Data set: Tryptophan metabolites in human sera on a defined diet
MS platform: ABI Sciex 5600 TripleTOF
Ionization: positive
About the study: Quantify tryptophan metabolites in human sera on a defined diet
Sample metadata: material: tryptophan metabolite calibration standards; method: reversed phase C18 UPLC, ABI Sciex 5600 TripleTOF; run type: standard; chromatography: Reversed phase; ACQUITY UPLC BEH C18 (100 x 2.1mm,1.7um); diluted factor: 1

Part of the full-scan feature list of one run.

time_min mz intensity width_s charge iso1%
11.19 193.106 2.0e2 23 - -
11.19 237.175 1.9e2 18 - -
11.19 147.128 1.6e2 53 - -
11.19 393.348 1.5e2 18 - -
11.19 223.935 1.5e2 9 - -
11.19 138.071 1.4e2 21 - -
11.19 144.011 1.4e2 34 - -
11.19 199.118 1.3e2 23 - -
11.19 125.105 1.3e2 34 - -
11.19 240.224 1.3e2 18 - -
11.19 157.100 1.3e2 28 - -
11.19 170.110 1.2e2 25 - -
11.19 209.963 1.2e2 25 - -
11.19 104.080 1.2e2 11 - -
11.19 181.106 1.1e2 32 - -
11.19 111.053 1.0e2 16 - -
11.19 181.142 1.0e2 44 - -
11.19 186.241 1.0e2 25 - -
11.19 207.124 1.0e2 30 - -
11.19 206.109 1.0e2 18 - -
11.19 153.071 9.9e1 34 - -
11.19 130.098 9.7e1 34 - -
11.19 142.102 9.1e1 11 - -
11.19 179.088 8.9e1 14 - -
11.19 143.048 8.5e1 41 - -
11.19 135.057 7.7e1 67 - -
11.19 213.211 7.6e1 18 - -
11.19 82.020 5.1e1 44 - -
11.19 218.890 5.1e1 16 - -
11.19 137.145 5.0e1 11 - -
11.19 102.021 4.8e1 14 - -
11.23 270.311 1.1e2 16 - -
11.23 88.083 5.7e1 16 - -
11.23 285.166 5.4e1 16 - -
11.23 265.133 5.1e1 11 - -
11.23 72.086 4.6e1 28 - -
11.23 95.057 4.4e1 32 - -
11.23 193.179 4.1e1 21 - -
11.23 71.996 4.0e1 18 - -
11.27 129.983 1.3e2 16 - -
11.27 102.136 7.7e1 11 - -
11.27 135.130 7.6e1 34 - -
11.27 127.985 4.9e1 23 - -
11.31 214.277 2.3e2 7 - -
11.31 111.126 9.0e1 23 - -
11.35 125.976 2.4e2 23 - -
11.35 151.091 2.3e2 14 - -
11.35 160.979 2.0e2 14 - -
11.35 349.226 2.0e2 11 - -
11.35 110.070 1.8e2 16 - -
11.35 212.903 1.6e2 14 - -
11.35 144.116 1.6e2 12 - -
11.35 132.018 1.6e2 11 - -
11.35 138.994 1.5e2 39 - -
11.35 127.972 1.5e2 21 - -
11.35 273.201 1.4e2 16 - -
11.35 137.111 1.4e2 21 - -
11.35 168.089 1.3e2 7 - -
11.35 144.094 1.2e2 23 - -
11.35 83.946 1.1e2 76 - -
11.35 122.073 1.1e2 12 - -
11.35 109.075 1.1e2 25 - -
11.35 158.135 1.1e2 23 - -
11.35 133.940 5.2e1 16 - -
11.35 79.060 5.0e1 18 - -
11.39 141.083 7.6e1 14 - -
11.42 221.140 1.5e2 108 - -
11.42 140.977 1.4e2 18 - -
11.42 195.141 1.3e2 34 - -
11.42 226.112 1.2e2 16 - -
11.42 158.100 1.0e2 16 - -
11.42 171.166 9.5e1 18 - -
11.42 118.972 6.9e1 18 - -
11.46 353.359 7.0e1 23 - -
11.46 80.947 4.5e1 28 - -
11.50 195.197 1.9e2 14 - -
11.50 131.962 1.7e2 14 - -
11.50 413.322 1.4e2 18 - -
11.50 341.134 1.4e2 7 - -
11.50 81.943 1.2e2 64 - -
11.50 186.242 1.1e2 28 - -
11.50 237.140 1.1e2 44 - -
11.50 211.121 1.0e2 16 - -
11.50 123.129 9.1e1 16 - -
11.50 70.499 6.9e1 32 - -
11.65 180.155 2.3e2 7 - -
11.65 223.158 2.2e2 14 - -
11.65 267.189 2.2e2 21 - -
11.65 249.175 2.0e2 14 - -
11.65 392.342 2.0e2 21 - -
11.65 137.147 1.7e2 23 - -
11.65 146.075 1.7e2 18 - -
11.65 101.952 1.5e2 11 - -
11.65 383.342 1.3e2 53 - -
11.65 351.139 1.2e2 25 - -
11.65 327.117 1.2e2 39 - -
11.65 186.005 1.1e2 87 - -
11.65 185.005 1.0e2 18 - -
11.65 215.115 8.3e1 32 - -
11.65 163.957 7.0e1 25 - -
11.65 225.935 6.6e1 18 - -
11.69 268.220 2.3e2 18 - -
11.69 215.151 1.6e2 12 - -
11.69 234.009 1.4e2 39 - -
11.69 182.981 1.4e2 14 - -
11.69 311.186 1.3e2 57 - -
11.69 68.998 8.9e1 64 - -
11.69 126.067 8.1e1 21 - -
11.69 98.992 6.5e1 55 - -
11.69 315.217 6.5e1 14 - -
11.73 175.995 2.0e2 18 - -
11.73 172.011 1.7e2 39 - -
11.73 139.088 1.6e2 9 - -
11.73 113.116 1.5e2 25 - -
11.73 174.213 1.3e2 9 - -
11.73 102.963 1.2e2 57 - -
11.73 135.129 1.2e2 64 - -
11.73 239.265 1.0e2 25 - -
11.73 134.081 8.9e1 9 - -
11.73 119.968 8.4e1 39 - -
11.73 162.013 8.4e1 9 - -
11.73 154.982 8.2e1 53 - -
11.77 208.968 2.3e2 18 - -
11.77 70.996 2.1e2 108 - -
11.77 213.133 1.5e2 12 - -
11.77 300.182 1.3e2 92 - -
11.77 111.972 1.1e2 30 - -
11.77 200.097 9.3e1 60 - -
11.77 372.147 8.9e1 16 - -
11.77 269.222 8.3e1 14 - -
11.77 56.015 8.1e1 41 - -
11.77 132.975 6.6e1 69 - -
11.77 257.168 6.3e1 18 - -
11.77 75.050 6.1e1 21 - -
11.81 355.118 2.1e2 11 - -
11.81 234.119 1.9e2 25 - -
11.81 195.196 1.8e2 16 - -
11.81 171.098 1.7e2 18 - -
11.81 112.086 1.3e2 14 - -
11.81 135.940 1.3e2 32 - -
11.81 303.922 1.3e2 21 - -
11.81 74.065 1.3e2 53 - -
11.81 52.008 8.2e1 62 - -
11.81 109.074 7.9e1 23 - -
11.81 217.183 7.4e1 39 - -
11.85 137.071 1.7e2 25 - -
11.85 183.118 1.1e2 14 - -
11.85 144.116 9.8e1 23 - -
11.85 253.171 8.9e1 16 - -
11.85 367.307 8.0e1 21 - -
11.85 125.073 6.5e1 34 - -
11.88 220.205 1.7e2 23 - -
11.88 230.088 1.5e2 9 - -
11.88 122.092 8.8e1 16 - -
11.88 309.171 7.5e1 30 - -
11.92 213.135 2.1e2 28 - -
11.92 132.079 2.0e2 9 - -
11.92 153.142 1.5e2 11 - -
11.92 125.106 1.5e2 21 - -
11.92 113.045 1.4e2 39 - -
11.92 137.110 1.3e2 41 - -
11.92 97.072 1.3e2 23 - -
11.92 100.084 1.3e2 41 - -
11.92 118.949 1.3e2 28 - -
11.92 141.105 1.2e2 37 - -
11.92 251.156 1.2e2 30 - -
11.92 107.095 1.1e2 46 - -
11.92 185.113 9.0e1 30 - -
11.92 197.174 8.7e1 16 - -
11.92 124.049 8.3e1 16 - -
11.92 116.081 6.7e1 23 - -
11.96 82.020 5.3e1 28 - -
12.00 237.141 1.8e2 32 - -
12.00 293.210 1.6e2 21 - -
12.00 105.078 9.6e1 25 - -
12.00 141.997 8.3e1 48 - -
12.04 53.847 1.3e2 108 - -
12.04 115.103 1.1e2 48 - -
12.04 199.191 9.8e1 48 - -
12.04 57.938 9.3e1 90 - -
12.04 119.098 8.2e1 55 - -
12.04 133.042 6.3e1 30 - -
12.08 134.084 2.4e2 11 - -
12.08 393.348 2.4e2 18 - -
12.08 123.065 2.4e2 30 - -
12.08 153.106 2.4e2 11 - -
12.08 300.178 2.1e2 28 - -
12.08 127.051 2.0e2 16 - -
12.08 171.015 2.0e2 14 - -
12.08 102.099 2.0e2 23 - -
12.08 207.125 2.0e2 18 - -
12.08 125.998 1.9e2 11 - -
12.08 84.951 1.9e2 11 - -
12.08 144.079 1.9e2 14 - -
12.08 138.995 1.8e2 21 - -
12.08 307.189 1.8e2 23 - -
12.08 118.973 1.7e2 18 - -
12.08 184.905 1.7e2 23 - -
12.08 191.125 1.6e2 30 - -
12.08 161.115 1.5e2 14 - -
